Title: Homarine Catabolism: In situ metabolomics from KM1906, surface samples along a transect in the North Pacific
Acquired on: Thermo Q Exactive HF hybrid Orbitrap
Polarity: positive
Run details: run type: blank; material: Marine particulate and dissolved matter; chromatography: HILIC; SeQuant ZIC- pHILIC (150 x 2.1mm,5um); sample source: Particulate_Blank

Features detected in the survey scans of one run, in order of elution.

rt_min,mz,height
21.77,202.040,4.1e4
21.77,191.164,3.1e4
21.77,120.024,2.8e4
21.77,105.034,2.7e4
21.78,312.016,3.3e4
21.78,144.139,2.7e4
21.78,143.107,2.5e4
21.80,124.004,9.7e4
21.80,95.025,4.4e4
21.80,229.016,2.6e4
21.81,143.040,7.0e4
21.81,160.023,5.5e4
21.81,397.971,5.2e4
21.81,115.123,4.1e4
21.81,190.050,3.7e4
21.81,171.138,3.4e4
21.81,199.053,3.0e4
21.81,502.915,2.9e4
21.81,73.066,2.5e4
21.83,83.018,7.9e4
21.83,216.095,7.3e4
21.83,123.007,7.2e4
21.83,85.052,5.2e4
21.83,334.090,4.0e4
21.83,115.956,4.0e4
21.83,343.154,3.5e4
21.83,360.181,3.1e4
21.83,105.074,3.0e4
21.83,260.009,2.8e4
21.85,178.023,5.6e4
21.85,111.056,4.9e4
21.85,137.056,4.5e4
21.85,100.040,2.8e4
21.85,286.986,2.7e4
21.85,127.017,2.6e4
21.86,133.967,3.7e4
21.86,87.092,3.7e4
21.86,117.989,3.6e4
21.86,174.993,3.5e4
21.86,241.155,3.4e4
21.86,150.977,2.9e4
21.86,152.036,2.6e4
21.86,426.948,2.5e4
21.86,107.086,2.5e4
21.88,70.066,9.2e4
21.88,95.061,7.6e4
21.88,120.056,5.3e4
21.88,161.096,4.7e4
21.88,96.056,4.6e4
21.88,159.022,4.5e4
21.88,136.062,4.1e4
21.88,105.045,3.8e4
21.88,290.269,3.5e4
21.88,251.985,3.3e4
21.88,141.114,3.2e4
21.88,261.006,2.7e4
21.88,62.982,2.4e4
21.89,159.062,7.8e4
21.89,77.039,6.1e4
21.89,236.074,4.6e4
21.89,69.045,4.5e4
21.89,350.017,3.9e4
21.89,649.884,3.4e4
21.89,206.934,3.2e4
21.91,95.546,4.8e4
21.91,267.977,4.3e4
21.91,324.077,4.1e4
21.91,192.062,3.4e4
21.91,159.065,3.2e4
21.91,128.019,3.1e4
21.92,80.050,6.2e4
21.92,113.071,4.9e4
21.92,320.109,4.4e4
21.92,161.041,4.2e4
21.92,71.030,3.6e4
21.92,167.107,3.5e4
21.92,227.507,3.3e4
21.92,97.001,3.0e4
